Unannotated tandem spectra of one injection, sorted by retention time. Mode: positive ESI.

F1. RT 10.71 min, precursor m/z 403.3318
# m/z|abundance
401.2978|57
401.2824|52
345.1662|69
344.8200|52
333.2614|52
331.2115|100
316.1797|57
275.1326|52
271.1479|76
269.1371|55
221.1444|51
194.0914|61
154.0509|63
150.1236|51

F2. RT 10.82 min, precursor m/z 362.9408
# m/z|abundance
361.2663|99
361.2307|71
360.3813|19
305.2142|16
301.1659|25
294.1357|18
261.1513|18
251.0798|16
226.9487|25
158.9631|100
137.1313|17
124.0457|19
123.0479|16
107.0441|16

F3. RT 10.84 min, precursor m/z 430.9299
# m/z|abundance
429.3796|25
429.3298|49
429.2778|25
429.2448|22
428.3158|25
428.2479|29
371.1332|32
361.2610|22
343.3120|20
235.0933|20
227.0286|19
226.9493|100
158.9632|70
123.0387|34

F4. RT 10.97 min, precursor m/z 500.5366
# m/z|abundance
498.3137|11
497.5699|69
467.3315|11
462.3023|11
457.3259|11
441.4199|12
402.3114|13
367.1227|12
284.1179|11
258.2735|13
226.9495|100
201.0117|12
158.9628|69
123.0787|13

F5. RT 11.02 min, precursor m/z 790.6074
# m/z|abundance
788.6235|51
787.5980|44
656.5513|41
625.5239|34
495.5720|74
494.5608|100
428.3264|38
398.3622|36
378.3480|34
362.9522|47
311.9265|34
270.7004|37
226.9494|74
125.1056|35

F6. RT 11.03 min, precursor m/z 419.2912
# m/z|abundance
417.2874|87
417.2388|61
361.2239|40
359.2575|42
346.1965|41
293.1314|43
251.1213|40
247.1660|41
205.1202|42
179.0639|45
158.9631|100
157.0970|41
155.1066|41
123.0415|42

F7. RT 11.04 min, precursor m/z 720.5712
# m/z|abundance
718.8190|100
718.5931|23
717.5600|23
496.5707|23
494.5690|25
429.7859|22
287.3184|20
242.9254|34
226.9492|72
221.1919|21
215.1418|22
173.0810|20
165.0900|19
158.9593|21

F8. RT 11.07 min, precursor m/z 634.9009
# m/z|abundance
633.3776|9
632.5739|9
632.5388|8
632.1046|12
631.5431|11
631.4608|8
631.1208|9
600.3879|7
564.3867|7
409.1988|7
362.9181|10
226.9507|100
181.8056|7
158.9625|32

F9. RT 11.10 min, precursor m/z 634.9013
# m/z|abundance
633.1199|7
632.4581|6
631.4418|7
575.3395|6
567.1478|6
495.5782|9
430.9162|8
376.1376|6
362.9212|12
294.9355|8
227.9487|7
226.9489|100
223.1303|6
158.9615|16

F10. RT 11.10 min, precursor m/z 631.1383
# m/z|abundance
629.5444|76
629.4378|27
628.5253|16
628.4992|18
627.5670|15
627.5241|12
627.4582|11
611.5154|9
575.4780|10
417.3505|13
377.2168|10
294.9366|10
226.9486|100
158.9635|25

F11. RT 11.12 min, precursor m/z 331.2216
# m/z|abundance
316.1323|80
309.1790|100
309.0661|80
267.1056|80
265.1703|92
261.1408|90
257.1422|90
240.2654|76
214.1085|68
199.0689|68
198.1153|86
193.0742|68
185.1182|80
119.0838|84

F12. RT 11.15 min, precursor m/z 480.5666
# m/z|abundance
478.2705|100
477.3091|58
324.3250|61
289.2643|60
254.2895|57
238.1158|66
237.1064|63
219.0947|60
199.1256|64
181.0950|63
174.9474|62
125.1298|60
123.1163|57
110.1009|60

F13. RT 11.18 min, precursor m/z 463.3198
# m/z|abundance
461.3458|34
461.2789|100
443.3395|54
419.3018|30
415.3480|31
405.3227|49
391.1985|30
387.3109|30
345.1292|33
327.1636|30
237.1059|31
227.1118|29
208.9674|30
159.0808|35

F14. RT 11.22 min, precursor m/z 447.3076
# m/z|abundance
445.3640|100
445.3287|55
445.3122|53
445.2538|53
389.3078|59
364.7050|23
331.1804|32
277.1759|28
247.0964|24
219.1345|31
139.0350|25
137.1335|24
133.0987|27
106.9484|30

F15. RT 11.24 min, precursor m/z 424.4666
# m/z|abundance
422.2902|51
263.1236|86
251.0894|49
237.1066|49
229.2338|51
228.2290|51
227.0345|50
188.0360|54
179.1105|53
165.1633|60
149.1315|100
144.0623|57
137.0987|51
59.9758|51

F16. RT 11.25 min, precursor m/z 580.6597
# m/z|abundance
578.6508|65
578.6366|35
577.3848|52
577.3510|32
538.4024|29
537.5714|37
493.5502|36
492.5520|85
283.3175|51
282.3149|100
255.2851|61
254.2872|82
239.2014|30
226.9471|59

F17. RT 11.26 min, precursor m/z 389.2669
# m/z|abundance
387.2278|100
347.2900|37
340.3371|38
333.2109|39
329.1360|44
319.1827|37
279.1721|44
252.7864|40
188.9846|39
178.9852|46
139.1106|38
132.9844|46
124.1169|37
101.9660|38

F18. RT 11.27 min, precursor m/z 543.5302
# m/z|abundance
541.4910|100
541.4214|46
541.3785|54
527.4506|26
485.3560|32
484.3961|26
483.3873|34
477.3081|28
457.3614|25
200.9530|34
191.2185|27
183.0614|25
135.0020|34
125.0233|34

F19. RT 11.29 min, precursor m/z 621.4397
# m/z|abundance
619.4024|100
618.5007|82
522.2964|68
520.5764|86
375.2647|64
360.1515|62
352.8906|85
347.2935|62
339.2581|64
255.1270|67
253.1470|69
238.1531|67
226.9536|96
165.1558|67

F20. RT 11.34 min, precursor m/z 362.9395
# m/z|abundance
361.2664|100
361.2262|73
361.1969|22
360.2564|22
348.2339|15
305.1530|24
303.2357|15
303.1561|16
294.1615|16
293.1723|29
251.1227|14
226.9509|24
158.9619|76
90.9803|16

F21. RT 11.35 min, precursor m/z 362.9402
# m/z|abundance
361.2689|100
361.2335|63
361.1894|20
361.1396|16
323.1801|10
277.1075|11
247.1662|13
226.9504|24
161.0913|11
158.9640|85
150.0653|11
123.0615|10
122.0458|10
90.9773|10

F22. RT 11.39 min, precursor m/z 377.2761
# m/z|abundance
375.2480|100
375.2142|77
329.2086|52
319.1792|40
311.1957|40
303.1240|42
277.1706|44
205.1281|46
193.0819|77
172.0459|50
150.1337|46
128.9529|40
107.9710|45
95.0841|41

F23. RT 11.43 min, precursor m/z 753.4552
# m/z|abundance
751.5962|35
751.5085|41
751.4812|33
750.4479|32
709.3738|44
687.4454|33
686.4285|46
685.4277|100
508.5860|41
443.3304|33
430.9155|35
281.0982|33
243.9543|47
149.1557|33

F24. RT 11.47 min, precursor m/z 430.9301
# m/z|abundance
429.2999|43
415.2914|27
399.1180|29
389.2626|31
373.1478|29
279.1491|20
244.1684|23
226.9504|61
217.1143|21
203.0978|24
158.9622|100
151.0349|22
110.0387|24
90.9742|20

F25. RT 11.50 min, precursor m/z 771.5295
# m/z|abundance
769.6675|22
769.5428|15
768.5955|16
767.6944|19
767.6437|17
705.5049|18
704.5085|41
703.5130|100
523.6166|26
430.9159|48
362.9238|69
361.2668|15
294.9321|15
226.9507|94

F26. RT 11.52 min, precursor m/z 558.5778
# m/z|abundance
556.3282|46
555.4226|30
555.3194|50
513.3513|31
467.3095|29
376.3281|32
357.1534|36
332.2254|30
323.2320|33
319.1904|27
256.2877|28
226.9447|100
216.9202|43
181.1187|30

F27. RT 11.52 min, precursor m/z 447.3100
# m/z|abundance
445.3590|91
445.3235|61
445.2736|100
303.1603|42
251.1294|32
248.1077|27
221.1554|28
188.9773|38
169.0816|25
158.9646|34
135.0390|25
133.0549|29
123.0410|28
121.1002|29

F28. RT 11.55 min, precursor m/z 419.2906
# m/z|abundance
417.3610|58
417.2858|90
417.2502|100
403.2448|71
402.1264|49
401.3246|45
401.2951|72
318.1805|46
305.2083|47
264.1855|49
237.1023|45
156.0773|51
130.0890|46
124.0783|44

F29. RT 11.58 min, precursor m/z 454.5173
# m/z|abundance
452.2640|50
440.8263|34
437.4958|36
436.4835|48
398.2299|38
386.1999|36
317.0608|33
257.1107|34
254.2853|80
231.8458|43
227.2539|59
226.2517|100
123.0434|34
121.9617|36

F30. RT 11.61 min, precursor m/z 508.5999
# m/z|abundance
506.5184|41
506.3336|100
505.5144|45
505.3360|83
465.2829|37
464.9996|39
464.5208|37
461.4269|36
438.2364|36
375.2109|35
313.1541|35
282.3335|36
243.1241|35
226.9449|42

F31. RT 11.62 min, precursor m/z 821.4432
# m/z|abundance
687.4417|11
686.4388|44
685.4379|100
620.5458|5
488.3342|5
357.2753|5
340.1313|6
243.1986|5
226.9515|7
163.1197|9
162.1248|5
161.1049|11
157.0921|7
156.1181|5

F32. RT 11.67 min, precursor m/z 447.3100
# m/z|abundance
445.3618|46
445.3248|100
445.2805|95
427.2579|45
391.3149|32
390.1582|32
378.2826|32
320.1921|29
266.8470|38
247.1006|35
191.0728|33
123.1256|30
96.0862|30
95.0860|30

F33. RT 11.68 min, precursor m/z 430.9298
# m/z|abundance
429.3140|21
429.2637|25
389.1696|22
373.2260|28
267.1542|21
247.1772|22
226.9483|59
217.0776|21
205.0326|21
199.0773|25
167.1099|22
163.1023|25
158.9639|100
155.0696|23

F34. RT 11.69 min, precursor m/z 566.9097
# m/z|abundance
565.3748|10
565.3154|16
564.3767|19
563.3715|11
525.5101|6
488.4186|6
333.1970|9
298.9193|6
283.3187|11
227.9580|6
226.9482|100
177.0884|6
158.9629|25
107.0778|6

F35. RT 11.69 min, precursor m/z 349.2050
# m/z|abundance
347.2086|100
347.1611|43
333.2017|35
320.1544|44
315.1597|35
291.1548|72
196.1004|59
165.0476|38
162.9854|45
146.1043|41
123.0917|43
121.0969|47
115.9723|37
106.0739|49

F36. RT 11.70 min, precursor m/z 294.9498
# m/z|abundance
293.1698|45
293.1366|40
278.1836|23
271.0862|27
261.1311|24
237.1067|26
235.1292|47
223.1457|28
217.0365|24
180.1074|29
158.9650|100
135.0782|29
125.0537|23
123.0377|41

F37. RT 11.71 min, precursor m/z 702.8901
# m/z|abundance
700.5975|8
700.5614|10
699.6255|9
699.6007|7
447.3561|7
430.9113|16
362.9277|26
361.2385|7
296.9325|7
294.9351|19
227.9494|13
226.9496|100
157.1037|7
155.0622|7

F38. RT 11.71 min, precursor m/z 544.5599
# m/z|abundance
541.3661|100
427.8836|57
411.1637|57
373.1607|53
361.2687|53
281.1327|56
271.1282|53
270.9857|57
259.0287|57
226.9453|87
217.1011|85
177.1202|63
107.0808|52
58.8938|61

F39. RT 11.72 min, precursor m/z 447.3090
# m/z|abundance
445.3590|100
445.3316|100
445.2719|61
445.2647|53
445.2457|85
409.1583|31
400.2295|37
377.1835|37
372.2577|37
288.1373|32
191.1073|32
171.0359|32
123.0409|48
107.9662|46

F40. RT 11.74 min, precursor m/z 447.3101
# m/z|abundance
445.3597|77
445.3260|100
445.2690|59
445.1875|40
387.2823|41
348.1834|28
333.2389|32
307.1837|32
293.1757|37
276.1630|31
231.0979|27
158.9683|27
150.0696|31
139.0374|28

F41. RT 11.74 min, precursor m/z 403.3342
# m/z|abundance
401.3033|46
401.2608|72
363.1729|41
345.2282|37
331.2109|100
329.1783|56
313.2088|48
313.1251|35
283.2666|58
263.1596|40
221.1054|36
207.1333|33
193.0470|33
134.9953|33

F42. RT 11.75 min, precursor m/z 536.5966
# m/z|abundance
534.5864|56
534.5558|100
533.5477|38
515.3000|33
495.2708|34
492.5438|46
433.2660|34
284.2937|48
282.3130|71
254.2805|42
223.0958|40
217.0576|35
137.0540|51
116.0498|30

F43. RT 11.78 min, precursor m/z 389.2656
# m/z|abundance
374.1792|77
354.2128|91
331.1981|77
328.1371|100
285.1706|74
277.1370|75
262.1601|75
255.7607|82
226.9484|84
203.1121|81
184.8894|74
178.9806|91
165.0514|77
113.0595|82

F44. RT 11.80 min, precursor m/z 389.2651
# m/z|abundance
329.1742|72
303.2292|53
273.1530|71
253.1385|62
237.1179|53
219.8625|61
200.1391|65
137.1157|55
137.0645|52
134.1072|54
133.0192|54
123.0404|100
109.1013|59
95.0881|52

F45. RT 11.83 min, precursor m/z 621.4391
# m/z|abundance
619.5080|70
619.4161|75
619.3809|62
619.3304|66
618.5969|62
616.5508|49
520.5788|100
471.2868|67
454.4890|60
349.1988|52
337.1663|49
249.1129|58
226.9513|69
216.9209|60

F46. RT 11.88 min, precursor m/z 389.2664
# m/z|abundance
387.2391|100
387.1861|74
331.1854|68
319.8133|44
319.1872|49
315.1816|44
303.1190|44
291.6996|47
285.9459|58
275.1235|50
251.1236|50
247.1307|45
174.8419|42
135.1155|48

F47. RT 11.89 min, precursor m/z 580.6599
# m/z|abundance
577.4689|28
577.3595|28
524.5638|28
520.5816|23
493.5533|31
492.5530|54
447.1380|25
307.1486|21
282.3160|100
255.2880|31
254.2799|88
242.9207|42
226.9503|58
158.9597|35

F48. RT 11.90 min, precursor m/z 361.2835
# m/z|abundance
359.3815|26
359.2544|25
345.2159|23
305.1298|27
303.1582|28
248.0869|28
226.9496|27
221.1179|25
207.1396|36
161.0558|25
158.9607|100
135.1090|25
132.9866|42
113.0529|23

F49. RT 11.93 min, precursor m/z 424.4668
# m/z|abundance
349.2389|50
321.2744|59
296.3230|100
215.0594|49
207.1017|59
200.1998|60
193.0773|50
181.0829|52
179.1022|50
172.1678|90
171.8441|49
153.0885|52
153.0491|59
126.1113|61

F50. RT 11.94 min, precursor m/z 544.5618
# m/z|abundance
542.5593|100
542.4995|66
542.4479|72
527.4458|77
502.2897|65
483.3804|70
457.4344|74
336.2032|66
319.1925|66
226.9492|88
191.1051|67
158.9593|95
123.0377|85
109.0695|66

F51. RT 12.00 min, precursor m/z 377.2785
# m/z|abundance
375.2463|100
363.8360|30
329.0888|28
307.1460|34
291.1907|31
277.1468|30
261.1420|32
259.1294|30
238.9462|36
203.8412|29
195.0993|34
193.1608|30
177.1290|41
97.0621|32

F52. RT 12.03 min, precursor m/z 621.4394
# m/z|abundance
619.5257|42
619.4379|52
619.4028|100
619.3683|98
517.3176|37
506.5681|44
487.4268|53
282.3128|35
275.0530|39
249.1283|35
226.9544|56
216.9234|52
130.0919|35
83.9302|37

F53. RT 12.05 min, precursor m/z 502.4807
# m/z|abundance
500.5148|99
500.4615|88
485.4034|74
485.2553|64
475.3076|78
457.2619|100
442.5322|64
417.3422|75
416.3600|66
343.1643|65
333.2704|84
233.0371|68
227.9515|95
158.9669|73

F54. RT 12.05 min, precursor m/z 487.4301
# m/z|abundance
485.7721|46
485.3997|100
485.3576|76
485.2765|55
485.2502|76
428.1718|44
291.1786|44
285.0805|54
264.1205|40
217.0416|41
200.0437|41
181.0480|40
158.9642|85
121.0806|41

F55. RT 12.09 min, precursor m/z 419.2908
# m/z|abundance
417.3834|60
417.2952|100
417.2599|88
375.1124|48
357.3011|34
331.2519|34
309.1356|37
293.1342|52
291.1574|36
271.1669|51
263.1252|35
213.0169|34
193.0872|36
171.1131|38

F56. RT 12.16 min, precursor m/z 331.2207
# m/z|abundance
329.1846|80
329.1310|80
291.1592|81
277.1791|78
214.8374|67
205.1070|100
198.0875|57
183.0983|93
178.9423|72
177.0913|57
159.1111|65
158.1084|98
126.0709|67
107.0850|76

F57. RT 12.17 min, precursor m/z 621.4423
# m/z|abundance
619.4002|74
619.3602|43
619.2915|45
618.4875|46
575.3419|34
520.5807|34
510.5798|40
448.3802|46
347.1736|47
335.1883|36
226.9507|100
208.0995|33
181.0813|35
180.0970|38

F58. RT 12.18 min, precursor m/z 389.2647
# m/z|abundance
387.2329|98
344.7264|81
319.2509|74
319.2199|100
299.1847|74
258.1872|84
207.1015|79
205.0813|84
189.0850|71
189.0139|73
188.9797|84
185.8259|100
160.9743|71
111.1138|87

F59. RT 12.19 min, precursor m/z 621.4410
# m/z|abundance
619.4849|72
619.3930|75
618.4033|58
520.5745|78
497.3008|55
346.1840|52
282.3089|72
256.2591|86
253.1398|53
243.9514|52
226.9510|100
216.9204|68
212.1212|57
158.9931|54

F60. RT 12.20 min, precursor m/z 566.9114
# m/z|abundance
565.3653|7
564.3764|11
563.6321|9
563.3715|8
510.5600|7
439.2335|6
390.3432|7
282.3166|7
231.0173|6
227.9564|12
226.9517|100
158.9630|39
123.0428|11
109.0991|7

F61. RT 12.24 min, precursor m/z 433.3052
# m/z|abundance
431.3591|62
431.3134|24
431.2643|82
375.2078|27
373.2739|42
317.1777|25
299.1245|25
251.1502|24
219.1297|27
158.9629|100
123.0815|32
123.0572|29
123.0396|23
107.0857|27

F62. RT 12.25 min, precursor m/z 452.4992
# m/z|abundance
450.2540|24
449.2617|20
412.9979|21
295.1841|21
294.1736|21
267.1165|20
254.2822|39
243.2823|21
229.2277|27
228.2296|100
226.2498|33
200.2031|27
188.9845|22
97.0993|22

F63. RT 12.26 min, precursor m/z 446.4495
# m/z|abundance
443.3616|89
429.2887|64
389.3088|92
389.2237|74
387.2341|59
381.2453|61
379.2116|60
377.2646|57
345.2332|69
330.7337|57
293.1674|63
226.9461|100
178.9961|69
111.0492|69

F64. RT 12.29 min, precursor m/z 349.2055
# m/z|abundance
347.1921|100
333.1732|31
321.1529|37
291.2238|33
261.1765|33
235.0937|30
207.0958|42
181.0840|34
176.0414|33
149.0544|34
142.1192|34
135.1154|32
111.0803|39
109.0257|40

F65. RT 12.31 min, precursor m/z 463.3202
# m/z|abundance
461.3459|95
461.2851|100
461.2697|57
461.2197|93
460.2677|60
375.2136|41
349.1645|43
294.3095|40
197.0889|45
188.1012|48
172.0817|40
158.9606|61
123.0809|40
111.1182|40

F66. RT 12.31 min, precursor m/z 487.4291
# m/z|abundance
485.3923|56
485.3590|100
485.3164|73
484.8006|49
444.2095|46
425.2987|65
421.2325|55
417.2118|59
401.2902|81
399.2713|47
317.2593|49
226.9532|52
218.1910|49
122.1465|49

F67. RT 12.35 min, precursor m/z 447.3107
# m/z|abundance
445.3695|100
445.3204|88
445.2781|67
429.3326|34
387.2332|36
363.0956|36
360.3020|33
331.2801|34
275.1256|37
263.1622|51
259.0327|34
196.9885|36
193.0844|45
123.0369|35

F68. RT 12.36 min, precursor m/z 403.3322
# m/z|abundance
401.3305|60
385.2309|62
345.1930|58
341.2034|100
332.2154|60
331.1931|59
275.1673|59
261.1421|59
235.1246|60
209.0773|55
165.0891|58
163.0699|56
123.0435|74
109.1008|82

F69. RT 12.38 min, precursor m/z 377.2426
# m/z|abundance
375.2413|100
375.2147|24
358.3607|19
275.1174|18
264.1658|19
263.1219|17
250.1079|43
233.0495|25
213.0404|18
205.0806|17
164.0846|17
158.9624|17
123.0398|25
107.9668|17

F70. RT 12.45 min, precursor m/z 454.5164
# m/z|abundance
452.5376|23
452.4820|100
436.4857|25
422.4427|21
327.1449|22
311.2999|22
265.1516|23
261.1511|46
257.1332|24
254.2804|31
239.8511|22
233.1115|23
226.2556|51
225.1130|22

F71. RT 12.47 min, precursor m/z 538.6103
# m/z|abundance
536.5872|84
495.2621|100
492.5409|55
474.4075|45
449.3939|52
345.3119|42
285.2986|62
282.3252|42
256.2646|53
255.2787|42
236.1333|41
200.9474|52
192.1746|44
181.0784|57

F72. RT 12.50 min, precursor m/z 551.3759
# m/z|abundance
549.3444|52
548.3506|39
493.5453|68
492.5532|38
489.3534|31
465.5145|30
464.5136|45
348.3111|40
283.3088|52
282.3160|48
279.1158|28
268.3122|39
256.2610|36
254.2825|100

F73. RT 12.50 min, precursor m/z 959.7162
# m/z|abundance
956.7874|59
956.6830|72
944.9709|63
825.1614|62
717.2341|61
566.8898|63
522.5950|100
464.5539|79
399.1059|59
311.9510|68
296.1267|74
294.1195|63
199.0954|62
158.9597|84

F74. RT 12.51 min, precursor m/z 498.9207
# m/z|abundance
496.8312|13
496.5551|33
496.3250|10
496.2778|15
495.5740|11
433.3185|12
371.2133|14
282.3201|11
273.0545|10
268.2964|10
254.2876|16
237.1507|12
226.9515|100
158.9639|99

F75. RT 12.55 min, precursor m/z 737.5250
# m/z|abundance
735.4574|42
734.7994|42
664.4854|40
522.5977|78
401.0258|38
385.1861|46
378.9034|57
375.0234|43
337.0488|39
317.1302|37
265.1272|47
257.0690|38
239.0555|72
226.9515|100

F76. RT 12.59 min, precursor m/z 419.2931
# m/z|abundance
417.2987|41
417.2535|100
403.2163|30
359.2239|30
350.1454|32
315.2685|31
293.1313|44
277.1746|47
261.1497|30
212.1407|29
181.0806|29
150.0883|32
142.0593|32
137.1352|32

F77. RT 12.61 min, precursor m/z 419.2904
# m/z|abundance
417.3690|64
417.3349|76
417.2971|60
417.2578|62
359.1813|57
349.2013|66
334.1620|55
293.1390|94
181.0853|52
179.0647|66
147.0057|52
139.0677|57
136.1167|52
123.1146|100

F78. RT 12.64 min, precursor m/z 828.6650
# m/z|abundance
826.7315|71
826.6862|61
825.5566|88
523.5972|54
522.6013|56
516.8223|57
475.3374|56
430.9128|52
391.2769|87
352.8940|84
280.0797|54
279.0888|100
251.8932|58
172.1099|55

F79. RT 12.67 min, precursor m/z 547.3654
# m/z|abundance
545.4365|100
545.3333|26
545.1260|24
544.4357|44
502.3676|23
457.4260|24
449.2937|38
322.0835|23
319.2196|37
275.0812|23
256.2568|23
219.0995|24
193.0489|24
181.0780|23

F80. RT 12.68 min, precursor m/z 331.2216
# m/z|abundance
329.2405|81
329.1888|82
314.2115|89
276.2695|100
273.1619|75
273.0962|63
261.8598|79
250.1287|63
208.9453|79
191.0670|84
183.0586|72
129.9831|74
124.0880|63
123.0768|84

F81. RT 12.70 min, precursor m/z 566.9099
# m/z|abundance
565.3728|7
565.3317|7
564.6085|10
564.3702|27
563.3779|15
563.3160|5
497.3579|6
254.2889|8
227.9562|6
227.0290|5
226.9498|100
217.0789|5
158.9630|43
155.1102|5

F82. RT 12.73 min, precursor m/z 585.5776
# m/z|abundance
583.5378|54
583.3846|57
581.8808|33
491.7894|40
485.3706|33
466.5164|35
317.1521|38
277.1454|35
242.9273|40
226.9500|100
193.0871|34
175.0469|38
158.9590|56
107.9663|33

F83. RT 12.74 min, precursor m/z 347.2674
# m/z|abundance
345.1708|87
333.0999|77
312.2337|83
291.1519|89
278.1338|100
273.1671|79
255.0176|92
245.0351|87
218.1257|81
213.1047|89
162.0922|92
133.0570|98
107.0004|79
98.0563|98

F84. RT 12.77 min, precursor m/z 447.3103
# m/z|abundance
445.3569|74
445.2808|100
445.2465|33
429.2316|25
389.2241|43
317.2038|25
311.1837|30
279.1178|40
233.0748|25
205.1527|25
184.9100|32
158.9644|33
123.0433|37
90.9765|26

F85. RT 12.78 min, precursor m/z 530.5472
# m/z|abundance
528.5489|69
527.4453|83
473.4440|45
443.2868|54
431.2648|55
429.2193|47
349.1978|47
341.9348|50
319.2120|71
269.0711|46
263.1295|50
227.9497|55
226.9535|100
219.1415|50

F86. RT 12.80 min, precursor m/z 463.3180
# m/z|abundance
461.3522|61
461.2833|100
461.2301|42
445.2914|25
337.1554|33
291.1538|27
235.0918|40
226.9527|29
224.1220|25
193.0797|41
192.1102|27
183.0604|25
165.0502|26
97.0636|27

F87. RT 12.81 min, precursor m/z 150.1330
# m/z|abundance
135.1005|58
134.0938|100
133.0770|73
132.0808|37
121.0826|45
120.0806|55
119.0576|33
107.0499|30
106.0651|43

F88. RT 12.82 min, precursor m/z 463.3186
# m/z|abundance
461.3554|100
461.3212|64
461.2679|83
443.3507|70
401.2965|91
401.2258|46
400.3531|38
399.2388|53
347.2639|41
321.2205|40
249.0805|43
215.0882|59
123.9412|38
60.0558|41

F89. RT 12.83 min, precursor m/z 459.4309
# m/z|abundance
457.3240|95
457.2789|89
457.1934|94
403.3016|81
403.2104|68
373.3378|76
321.2240|62
315.1918|92
301.2192|62
277.1737|100
277.1480|82
269.1426|72
189.0891|62
108.0780|63

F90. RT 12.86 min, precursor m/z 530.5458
# m/z|abundance
528.4388|52
527.4375|100
513.3861|46
487.4043|46
459.3672|44
403.3183|44
391.2386|44
363.2433|47
333.0972|47
277.1761|44
259.0133|45
254.0720|45
158.9606|60
141.0962|44

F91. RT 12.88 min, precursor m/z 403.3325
# m/z|abundance
401.3010|47
401.2713|75
347.1898|53
345.2394|100
343.2724|46
331.2092|53
319.1909|56
317.2141|91
249.1783|46
223.0988|51
215.0916|49
193.0885|51
153.0467|48
95.0526|46

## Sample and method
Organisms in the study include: Acropora, Porites
Instrument: maXis
Setting: Vostok island
Method: maXis qTOF positive mode
Transect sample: B
Extract: 70% methanol
Material: coral or algae tissue disc
Dataset: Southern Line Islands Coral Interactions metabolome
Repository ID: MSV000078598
